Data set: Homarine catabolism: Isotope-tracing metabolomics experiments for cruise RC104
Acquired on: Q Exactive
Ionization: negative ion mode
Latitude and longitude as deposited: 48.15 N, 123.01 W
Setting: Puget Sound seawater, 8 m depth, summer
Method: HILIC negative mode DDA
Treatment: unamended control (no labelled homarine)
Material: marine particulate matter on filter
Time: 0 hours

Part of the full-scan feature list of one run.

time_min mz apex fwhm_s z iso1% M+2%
6.08 172.0065 3.0e4 21 - - -
6.08 66.0084 1.5e4 12 - - -
6.10 136.0392 5.6e4 25 - - -
6.12 96.9835 2.0e4 38 - - -
6.12 61.0256 1.8e4 26 - - -
6.14 121.0282 2.9e4 9 - - -
6.14 194.0300 1.5e4 19 - - -
6.16 141.0003 7.7e4 6 - - -
6.16 61.1151 7.4e4 6 - - -
6.16 164.0343 1.8e4 8 - - -
6.16 138.9404 1.7e4 60 - - -
6.16 216.0248 1.4e4 11 - - -
6.20 123.0187 1.6e4 8 - - -
6.20 149.0458 1.6e4 20 - - -
6.23 111.0187 8.1e4 33 - - -
6.23 121.0283 2.7e4 30 - - -
6.23 76.9867 2.1e4 16 - - -
6.23 228.0694 1.9e4 147 - - -
6.23 211.7863 1.4e4 29 - - -
6.23 243.1345 1.4e4 22 - - -
6.25 243.0619 2.8e4 26 - - -
6.25 61.0264 1.6e4 7 - - -
6.27 61.0157 6.8e4 8 - - -
6.27 154.9464 1.2e4 17 - - -
6.31 131.0702 1.5e4 21 - - -
6.31 134.9721 1.5e4 33 - - -
6.31 160.9533 1.2e4 23 - - -
6.31 474.2854 1.2e4 16 - - -
6.36 221.1539 5.3e4 117 - - -
6.36 306.0576 2.8e4 25 - - -
6.36 79.9560 1.9e4 50 - - -
6.36 101.0344 1.4e4 24 - - -
6.36 110.0429 1.2e4 19 - - -
6.40 101.0595 5.7e4 158 - - -
6.40 179.9575 1.8e4 22 - - -
6.43 166.9564 4.3e4 69 - - -
6.45 135.0552 1.4e4 13 - - -
6.47 172.1210 2.1e4 37 - - -
6.49 164.0707 5.1e4 22 - - -
6.52 141.0003 7.9e4 46 - - -
6.52 265.1572 1.6e4 92 - - -
6.52 240.9371 1.4e4 13 - - -
6.54 96.9761 7.2e4 31 - - -
6.56 61.0167 6.5e4 15 - - -
6.56 170.9959 1.2e4 31 - - -
6.58 134.8650 1.4e4 16 - - -
6.60 92.0241 7.2e4 26 - - -
6.60 61.0173 2.4e4 13 - - -
6.60 90.0265 2.0e4 26 - - -
6.63 162.9590 7.3e4 118 - - -
6.63 111.0551 4.3e4 18 - - -
6.63 133.0508 4.0e4 11 - - -
6.63 146.0713 2.2e4 17 - - -
6.63 189.0772 1.5e4 22 - - -
6.63 160.0143 1.3e4 12 - - -
6.63 84.0441 1.2e4 12 - - -
6.65 212.8741 5.3e4 18 - - -
6.65 211.2789 5.1e4 17 - - -
6.65 212.3615 1.6e4 26 - - -
6.65 194.9050 1.5e4 33 - - -
6.65 112.0391 1.2e4 36 - - -
6.67 212.0171 3.8e4 31 - - -
6.67 61.0365 1.7e4 15 - - -
6.69 110.0347 5.0e4 9 - - -
6.69 159.0666 3.5e4 15 - - -
6.69 147.0665 3.4e4 15 - - -
6.69 144.0556 1.9e4 13 - - -
6.69 149.0597 1.6e4 71 - - -
6.69 161.0823 1.6e4 13 - - -
6.69 76.9867 1.6e4 13 - - -
6.69 156.0557 1.1e4 16 - - -
6.71 228.9314 5.1e4 93 - - -
6.73 212.1298 2.7e4 8 - - -
6.73 244.9054 1.9e4 88 - - -
6.73 118.9408 1.8e4 59 - - -
6.75 80.9155 3.4e4 28 - - -
6.75 87.0075 1.4e4 38 - - -
6.75 107.0489 1.3e4 45 - - -
6.80 294.9033 2.4e4 38 - - -
6.80 154.9463 2.2e4 37 - - -
6.80 139.0502 1.2e4 29 - - -
6.82 61.0168 6.5e4 12 - - -
6.82 212.1324 3.5e4 18 - - -
6.82 143.0702 1.6e4 25 - - -
6.82 211.7863 1.4e4 36 - - -
6.84 166.9564 3.6e4 81 - - -
6.87 105.9346 3.7e4 25 - - -
6.87 140.9852 2.4e4 18 - - -
6.87 61.0037 1.6e4 9 - - -
6.87 160.9532 1.4e4 59 - - -
6.88 211.2791 4.7e4 8 - - -
6.88 61.0257 1.7e4 66 - - -
6.88 211.0664 1.2e4 14 - - -
6.90 135.0300 1.9e4 12 - - -
6.90 74.0234 1.6e4 22 - - -
6.93 123.0551 6.5e4 12 - - -
6.93 134.0712 2.6e4 5 - - -
6.93 173.0824 1.9e4 11 - - -
6.93 212.1222 1.8e4 26 - - -
6.93 110.0428 1.3e4 12 - - -
6.95 96.9761 7.2e4 18 - - -
6.95 152.0013 1.9e4 20 - - -
6.95 103.9189 1.5e4 21 - - -
6.97 157.0148 8.3e4 214 - - -
6.97 212.8766 1.7e4 13 - - -
6.97 160.0619 1.3e4 8 - - -
6.99 61.0361 4.6e4 52 - - -
6.99 212.1305 3.7e4 12 - - -
6.99 189.0772 1.4e4 12 - - -
7.02 61.0167 7.7e4 11 - - -
7.02 143.9145 1.6e4 36 - - -
7.02 212.1139 1.2e4 11 - - -
7.04 61.1150 7.6e4 8 - - -
7.04 134.0348 6.9e4 8 - - -
7.04 121.0507 6.6e4 15 - - -
7.04 65.0132 6.5e4 7 - - -
7.04 148.0505 6.1e4 9 - - -
7.04 131.0350 6.0e4 7 - - -
7.04 133.0507 5.5e4 5 - - -
7.04 122.0347 5.5e4 16 - - -
7.04 171.0667 5.1e4 7 - - -
7.04 135.0300 4.4e4 8 - - -
7.04 124.0504 4.4e4 15 - - -
7.04 96.0554 3.8e4 8 - - -
7.04 144.0556 3.7e4 9 - - -
7.04 93.0081 3.3e4 17 - - -
7.04 65.9972 3.2e4 16 - - -
7.04 222.9142 2.3e4 67 - - -
7.04 66.0085 2.0e4 11 - - -
7.04 250.0362 1.5e4 15 - - -
7.04 135.0552 1.5e4 12 - - -
7.04 135.0665 1.3e4 16 - - -
7.04 127.0501 1.2e4 11 - - -
7.04 119.0237 1.2e4 14 - - -
7.06 92.0241 8.2e4 11 - - -
7.06 105.0445 7.2e4 8 - - -
7.06 136.0505 5.7e4 8 - - -
7.06 68.0129 4.8e4 9 - - -
7.06 150.0662 4.7e4 15 - - -
7.06 157.0510 4.7e4 8 - - -
7.06 110.0347 4.3e4 9 - - -
7.06 107.0238 4.0e4 9 - - -
7.06 138.0661 3.3e4 16 - - -
7.06 121.0283 3.0e4 32 - - -
7.06 108.0190 2.8e4 13 - - -
7.06 149.0458 1.9e4 13 - - -
7.06 116.0242 1.9e4 7 - - -
7.06 177.0773 1.8e4 16 - - -
7.06 94.0285 1.5e4 23 - - -
7.08 159.0666 2.9e4 13 - - -
7.10 212.0187 2.6e4 12 - - -
7.13 272.0184 1.9e4 89 - - -
7.13 212.1231 1.4e4 26 - - -
7.15 98.9477 5.9e4 55 - - -
7.15 199.0368 3.5e4 24 - - -
7.15 104.9268 2.4e4 39 - - -
7.15 212.0268 1.7e4 20 3 65 -
7.15 182.9305 1.6e4 42 - - -
7.17 61.0034 1.6e4 25 - - -
7.17 101.0231 1.6e4 93 - - -
7.17 167.9306 1.4e4 9 - - -
7.17 107.0489 1.1e4 22 - - -
7.19 154.0863 3.9e4 42 - - -
7.19 225.9428 1.2e4 8 - - -
7.21 80.9638 4.7e4 39 - - -
7.21 99.9245 1.5e4 9 - - -
7.21 184.0067 1.2e4 21 - - -
7.23 157.0509 8.3e4 5 - - -
7.23 118.0398 8.0e4 5 - - -
7.23 130.0399 7.6e4 5 - - -
7.23 148.0506 7.5e4 5 - - -
7.23 134.0348 6.9e4 7 - - -
7.23 121.0507 6.8e4 5 - - -
7.23 136.0504 6.8e4 5 - - -
7.23 171.0667 6.4e4 5 - - -
7.23 133.0507 5.9e4 5 - - -
7.23 163.0616 5.8e4 5 - - -
7.23 122.0347 5.8e4 5 - - -
7.23 186.0776 5.1e4 5 - - -
7.23 147.0665 4.7e4 5 - - -
7.23 162.0663 4.6e4 7 - - -
7.23 90.0084 4.2e4 8 - - -
7.23 146.0712 3.7e4 5 - - -
7.23 175.0616 3.6e4 5 - - -
7.23 198.0779 3.6e4 13 - - -
7.23 93.0081 3.0e4 5 - - -
7.23 137.0345 2.6e4 8 - - -
7.23 116.0242 2.5e4 12 - - -
7.23 160.0506 2.3e4 7 - - -
7.23 173.0824 2.2e4 12 - - -
7.23 123.0188 2.0e4 12 - - -
7.23 119.0602 1.9e4 16 - - -
7.23 156.0556 1.5e4 28 - - -
7.23 133.0396 1.4e4 17 - - -
7.23 117.0189 1.2e4 10 - - -
7.26 117.0544 4.5e4 38 - - -
7.28 121.0282 1.9e4 5 - - -
7.28 61.0364 1.7e4 22 - - -
7.30 117.0909 1.5e4 34 - - -
7.32 125.8991 3.2e4 12 - - -
